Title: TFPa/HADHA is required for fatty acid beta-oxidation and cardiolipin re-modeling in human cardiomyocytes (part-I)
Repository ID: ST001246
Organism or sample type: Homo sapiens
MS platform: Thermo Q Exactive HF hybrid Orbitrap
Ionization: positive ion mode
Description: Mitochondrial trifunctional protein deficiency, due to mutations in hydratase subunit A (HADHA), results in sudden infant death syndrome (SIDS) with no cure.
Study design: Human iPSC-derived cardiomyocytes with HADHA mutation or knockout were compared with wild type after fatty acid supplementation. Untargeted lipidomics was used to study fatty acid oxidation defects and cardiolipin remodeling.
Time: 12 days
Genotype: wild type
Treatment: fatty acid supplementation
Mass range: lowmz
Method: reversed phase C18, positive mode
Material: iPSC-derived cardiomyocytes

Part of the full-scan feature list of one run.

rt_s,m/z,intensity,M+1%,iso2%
584,213.191,2.9e5,-,-
584,239.225,2.0e5,-,-
584,992.861,2.0e5,-,-
584,304.212,2.0e5,-,-
584,990.847,1.7e5,67,-
584,946.786,2.0e6,76,-
584,920.770,1.7e6,72,-
584,925.725,9.0e5,61,-
584,974.808,4.2e5,-,-
584,929.747,2.4e5,-,-
584,1016.864,2.0e5,83,-
584,903.732,1.8e5,-,-
585,951.741,1.0e6,67,-
585,190.050,1.9e5,-,-
585,914.816,2.0e5,64,-
587,844.739,1.7e6,49,19
587,849.694,8.3e5,60,24
587,714.619,2.6e5,67,-
587,719.574,2.0e5,66,-
587,192.074,1.8e5,-,-
588,213.161,1.7e5,-,-
588,875.710,1.1e6,67,19
588,998.817,2.5e5,-,-
588,149.018,4.3e5,-,-
588,130.153,2.4e5,-,-
588,138.128,1.7e5,-,-
589,214.067,2.2e5,-,-
589,773.663,4.2e5,55,-
589,838.785,2.1e5,-,-
589,1032.896,2.0e5,-,-
589,218.121,1.8e5,-,-
590,768.708,8.9e5,55,17
590,955.763,2.6e5,-,-
590,940.832,2.6e5,-,-
590,149.032,2.1e5,-,-
590,279.141,4.0e5,-,-
591,799.678,5.9e5,58,-
591,864.801,2.2e5,68,-
591,903.732,8.9e5,-,-
591,796.730,3.8e5,-,-
